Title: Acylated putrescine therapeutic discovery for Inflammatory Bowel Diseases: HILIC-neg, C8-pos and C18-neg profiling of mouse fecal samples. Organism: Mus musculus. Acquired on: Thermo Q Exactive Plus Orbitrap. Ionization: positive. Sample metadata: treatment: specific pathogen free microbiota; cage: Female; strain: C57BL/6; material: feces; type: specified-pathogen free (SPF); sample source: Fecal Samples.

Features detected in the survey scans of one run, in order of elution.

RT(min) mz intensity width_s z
0.35 449.153 8.3e5 14 -
0.49 238.067 3.2e5 13 -
0.57 252.045 1.3e6 3 1
0.57 319.150 3.6e5 6 1
0.57 223.095 3.3e5 2 -
0.57 345.105 3.2e5 2 1
0.58 276.084 1.8e6 2 -
0.58 303.155 7.6e5 3 1
0.58 333.165 4.0e5 4 1
0.58 316.079 3.1e5 2 -
0.58 301.150 8.9e5 3 -
0.58 258.074 3.8e5 2 -
0.58 309.137 3.2e5 2 -
0.58 318.095 3.1e5 6 -
0.59 255.134 9.2e5 10 1
0.59 315.095 6.0e5 2 1
0.59 330.095 5.9e5 3 -
0.59 522.203 3.8e5 5 -
0.59 241.129 3.1e5 4 -
0.59 260.110 1.2e6 3 -
0.59 282.048 1.0e6 2 1
0.59 321.058 8.7e5 3 1
0.59 237.135 7.6e5 5 -
0.59 381.079 7.1e5 4 1
0.59 453.100 6.2e5 2 1
0.59 246.181 5.5e5 7 -
0.59 360.150 5.5e5 5 -
0.59 234.098 3.0e5 6 -
0.59 236.041 3.0e5 2 -
0.59 394.173 3.0e5 5 -
0.60 266.054 1.0e6 3 -
0.60 422.106 9.7e5 4 -
0.60 266.095 5.9e5 4 -
0.60 365.105 5.8e5 5 -
0.60 378.200 4.8e5 7 -
0.60 437.126 4.7e5 5 -
0.60 363.069 4.4e5 5 -
0.60 293.063 4.0e5 5 -
0.60 308.134 3.4e5 7 -
0.60 283.140 3.2e5 6 -
0.60 427.136 3.1e5 3 -
0.60 250.080 5.5e5 5 -
0.60 406.132 5.4e5 5 -
0.60 266.075 5.4e5 5 -
0.60 305.084 5.0e5 5 -
0.60 383.115 4.3e5 5 -
0.60 432.171 3.7e5 5 -
0.60 300.129 3.5e5 4 -
0.61 243.134 1.8e6 6 1
0.61 239.139 8.7e5 10 -
0.61 472.145 7.3e5 3 -
0.61 257.150 4.5e5 10 -
0.61 310.129 3.9e5 8 -
0.61 465.169 3.7e5 5 -
0.61 347.229 3.6e5 5 -
0.61 389.192 3.2e5 5 -
0.61 373.197 3.0e5 5 -
0.61 345.249 2.9e5 6 -
0.61 266.186 1.5e6 5 -
0.61 354.202 1.0e6 9 1
0.61 456.171 9.5e5 3 1
0.61 393.169 7.5e5 4 -
0.61 271.165 7.5e5 5 -
0.61 230.186 7.1e5 4 -
0.61 282.181 5.9e5 5 -
0.61 428.149 5.3e5 5 -
0.61 245.161 4.8e5 4 -
0.61 239.150 4.7e5 8 -
0.61 343.186 4.3e5 10 -
0.61 288.203 4.3e5 5 -
0.61 370.197 4.1e5 6 -
0.61 399.232 3.8e5 5 -
0.61 245.150 3.6e5 6 -
0.61 301.176 3.5e5 5 -
0.61 314.121 3.5e5 5 -
0.61 310.187 3.3e5 9 -
0.61 327.095 1.8e6 5 1
0.61 326.207 1.3e6 8 -
0.61 260.197 9.3e5 7 1
0.61 299.160 8.5e5 6 -
0.61 354.155 8.5e5 5 1
0.61 359.265 8.4e5 6 -
0.61 294.181 8.0e5 8 -
0.61 317.218 5.9e5 5 -
0.61 277.089 5.7e5 5 -
0.61 277.068 5.3e5 5 -
0.61 377.173 4.7e5 8 -
0.61 280.202 4.5e5 5 -
0.61 312.144 4.2e5 7 -
0.61 371.181 4.2e5 5 -
0.61 287.160 4.0e5 6 -
0.61 314.160 3.6e5 5 -
0.61 340.132 3.5e5 4 -
0.61 310.212 3.1e5 6 -
0.61 254.139 3.0e5 8 -
0.62 267.134 1.3e6 8 1
0.62 313.176 8.0e5 5 -
0.62 253.155 7.4e5 9 -
0.62 353.171 6.2e5 8 -
0.62 331.234 5.6e5 6 -
